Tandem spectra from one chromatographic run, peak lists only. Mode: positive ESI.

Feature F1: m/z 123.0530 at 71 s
80.0500 69
105.0673 63
112.0271 75
123.0533 999

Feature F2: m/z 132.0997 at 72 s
86.0958 999
88.0142 298
114.0518 139
119.9494 91
122.0159 110
132.0993 331

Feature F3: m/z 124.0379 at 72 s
123.0528 316
124.0362 999

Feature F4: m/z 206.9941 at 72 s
115.0378 112
132.9548 290
142.9498 143
146.9744 112
151.0357 130
152.9660 117
164.9805 394
182.0258 156
183.0217 208
206.9922 999

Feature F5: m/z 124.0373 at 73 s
113.9572 51
124.0376 999

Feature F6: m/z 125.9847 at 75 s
84.9591 999
101.9370 119

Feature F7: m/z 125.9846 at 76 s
84.9585 999
106.9766 125
120.9769 83
124.0321 91

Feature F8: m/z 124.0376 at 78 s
78.0342 122
82.0266 61
84.9600 130
114.0189 168
124.0390 999

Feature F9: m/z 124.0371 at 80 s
80.0501 39
84.9588 119
124.0385 999

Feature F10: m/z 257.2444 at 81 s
98.9759 394
129.9939 272
132.9532 247
155.9739 777
173.9844 999
192.9820 293
197.0005 257
214.9863 394
216.9807 267
257.2426 434

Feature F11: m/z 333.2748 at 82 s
95.0825 70
121.0943 65
159.9949 65
163.0256 83
180.9603 73
205.9792 73
240.9093 135
287.2346 70
331.2546 999
333.2718 681

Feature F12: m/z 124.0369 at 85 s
84.9578 248
85.0221 71
95.0894 106
102.8822 109
124.0357 999

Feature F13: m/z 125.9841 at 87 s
84.9589 999
102.9693 179
109.0675 64
125.9825 176

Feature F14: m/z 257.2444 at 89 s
126.0298 111
132.9527 107
148.9900 104
150.9670 368
155.9726 999
173.9828 693
191.9751 312
195.0097 185
215.9917 160
240.9294 107

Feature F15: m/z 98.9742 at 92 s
77.9994 167
87.0043 110
96.0093 90
98.9738 999

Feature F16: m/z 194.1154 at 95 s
130.9617 42
132.9539 66
135.0416 276
153.9775 111
164.9781 81
171.9852 101
180.1254 39
184.1276 79
192.1220 135
194.1132 999

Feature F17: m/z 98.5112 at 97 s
87.0036 999
90.9474 226

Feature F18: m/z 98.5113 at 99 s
77.9979 151
87.0034 999
90.9453 249
95.0111 129
96.0087 675
97.0084 124

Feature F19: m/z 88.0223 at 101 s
77.9972 480
86.0059 999

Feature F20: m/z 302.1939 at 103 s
145.0455 188
154.9765 142
177.0205 167
202.1026 351
203.1387 138
254.8358 146
261.1067 201
281.9185 125
283.2625 125
302.1954 999

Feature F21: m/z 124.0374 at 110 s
80.0506 41
84.9570 46
110.0060 50
111.0192 50
112.0017 46
113.9646 121
114.9599 53
116.9611 45
117.9599 41
124.0373 999

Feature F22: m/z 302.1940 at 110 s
102.0892 381
123.1143 351
127.0702 90
168.9816 147
205.9831 102
216.0925 96
233.9113 99
277.0204 102
293.2103 114
302.1941 999

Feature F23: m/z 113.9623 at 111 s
90.9475 357
100.9448 56
108.9547 83
113.9613 999

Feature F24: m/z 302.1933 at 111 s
129.0862 101
190.9572 112
223.0655 101
224.0894 108
237.2155 89
238.9507 112
250.9061 112
257.1392 132
283.2544 108
302.1923 999

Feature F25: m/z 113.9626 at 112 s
89.9504 79
90.0078 83
90.9463 272
92.9471 52
100.9412 76
104.0129 79
113.9612 999

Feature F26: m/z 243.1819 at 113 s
102.0912 119
136.9511 92
181.0823 107
185.0124 101
186.1269 95
193.1368 275
215.1503 104
221.1491 89
230.1471 98
243.1824 999

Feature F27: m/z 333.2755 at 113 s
118.0308 377
142.0727 252
159.9562 220
169.0247 260
200.0188 252
225.1318 244
298.0172 267
313.2676 330
329.1884 228
331.2588 999

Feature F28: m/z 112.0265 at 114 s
74.9762 127
81.9609 95
93.0198 262
98.0184 145
99.0179 136
107.0197 108
112.0285 999

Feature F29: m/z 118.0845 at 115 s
117.0705 223
118.0644 79
118.0870 999

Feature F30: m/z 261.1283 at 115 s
116.9831 189
121.0913 109
158.9944 106
167.0215 155
189.1270 129
195.0094 162
218.8239 119
237.0015 103
255.0866 149
261.1270 999

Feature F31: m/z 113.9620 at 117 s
74.9409 76
85.9358 45
86.0592 43
89.9638 53
90.9470 203
97.9692 76
100.9407 50
101.0085 84
108.9578 50
113.9628 999

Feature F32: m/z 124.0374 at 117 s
78.9873 72
113.9618 179
115.9435 64
124.0373 999

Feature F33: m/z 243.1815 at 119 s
83.0854 136
102.0896 110
109.9665 75
117.0256 97
159.9646 75
186.9519 68
189.1332 99
218.9983 83
228.0735 77
243.1815 999

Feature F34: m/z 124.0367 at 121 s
84.9607 36
90.9472 55
99.9476 27
100.0261 59
106.0289 45
113.9604 107
115.9457 39
124.0384 999

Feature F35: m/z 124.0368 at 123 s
78.0336 132
90.9459 178
109.9445 80
113.9596 55
124.0384 999

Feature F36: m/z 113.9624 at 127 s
87.0015 71
90.9474 53
96.0512 59
98.9777 97
100.9411 94
113.9617 999

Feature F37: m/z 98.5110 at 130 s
76.9985 341
82.9958 451
86.0030 414
87.0039 999
90.0040 487
90.9486 317
95.0121 341
96.0097 426

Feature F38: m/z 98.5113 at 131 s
77.9977 163
87.0029 999
90.9488 67
96.0058 234

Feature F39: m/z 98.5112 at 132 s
86.0053 988
87.0055 999
96.0087 898
97.0078 370

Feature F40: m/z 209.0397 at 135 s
90.9741 71
109.1004 69
125.9851 101
138.0323 85
149.0596 107
166.9737 71
177.1094 123
185.7874 75
186.9615 66
209.0381 999

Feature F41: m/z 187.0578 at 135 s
98.9739 132
113.0216 550
155.0334 141
158.0081 82
162.9901 76
173.0398 303
174.0467 67
181.0058 74
181.9751 84
187.0578 999

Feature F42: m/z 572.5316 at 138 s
297.8816 178
337.1222 187
396.9100 173
442.4879 226
461.0292 211
525.8702 168
526.5007 999
527.0246 187
529.0085 168
532.9888 274

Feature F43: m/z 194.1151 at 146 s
116.9839 85
121.1009 91
151.9634 88
154.9821 108
157.9760 139
164.9797 196
177.0997 132
183.1110 105
192.1251 342
194.1158 999

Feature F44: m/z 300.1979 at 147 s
85.0619 95
123.0763 97
123.1172 112
146.0827 92
193.1390 345
202.1086 261
216.1200 253
246.3122 107
257.2472 138
300.1970 999

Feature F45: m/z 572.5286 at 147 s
110.9739 116
433.9469 109
434.5267 109
447.2530 120
451.9449 106
526.5013 999
527.0104 141
527.2266 113
553.0027 148
565.9559 148

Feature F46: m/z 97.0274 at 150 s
87.0020 999
90.9433 150

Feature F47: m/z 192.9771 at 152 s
89.0592 296
135.0394 304
149.0087 248
150.9335 527
151.9788 216
154.0560 264
173.1075 248
173.9541 288
175.0274 264
192.9803 999

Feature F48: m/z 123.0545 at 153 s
79.0168 86
96.9912 53
99.9424 86
102.0080 65
112.9650 50
113.9355 60
113.9627 230
123.0531 999

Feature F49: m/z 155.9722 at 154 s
111.9846 513
113.9379 198
115.9498 252
116.9883 189
129.9878 216
132.0378 270
132.9561 999
142.9540 189
150.9650 477
155.9745 333

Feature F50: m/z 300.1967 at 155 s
102.0886 165
112.0258 128
123.1144 252
145.0474 158
175.1469 146
193.1349 886
216.1194 259
249.0122 135
258.0322 146
300.1994 999

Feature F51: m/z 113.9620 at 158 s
82.9801 58
90.9466 156
113.9623 999

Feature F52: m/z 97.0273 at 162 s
77.9966 999
84.0120 518
85.9946 204
93.0227 721

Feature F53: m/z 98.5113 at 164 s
85.1650 145
87.0033 708
89.5062 97
96.0105 585
98.5118 999

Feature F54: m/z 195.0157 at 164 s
107.0436 132
131.0017 233
135.0421 702
148.0033 169
150.9377 128
155.9696 173
167.0244 155
171.9891 237
173.9831 999
178.1203 169

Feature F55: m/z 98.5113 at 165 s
77.9982 131
87.0034 999
96.0096 299
97.0022 345

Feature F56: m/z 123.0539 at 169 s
98.9876 60
105.0707 113
113.9353 81
113.9622 623
123.0534 999

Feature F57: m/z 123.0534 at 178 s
79.0538 112
97.0294 89
108.9546 57
113.9622 299
123.0538 999

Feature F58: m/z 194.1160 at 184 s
83.0450 117
97.1010 109
118.9415 150
127.9610 109
133.0759 180
135.0441 184
136.0432 117
164.9819 184
175.1402 130
194.1197 999

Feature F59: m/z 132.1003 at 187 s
86.0962 999
110.0211 84
113.9634 292
132.0993 772

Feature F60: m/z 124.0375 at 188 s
79.0527 36
80.0490 31
81.0718 46
99.9473 62
106.0727 27
113.0195 49
113.9628 192
114.9673 19
124.0366 999

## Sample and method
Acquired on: maXis
Sample: run type: blank
Project: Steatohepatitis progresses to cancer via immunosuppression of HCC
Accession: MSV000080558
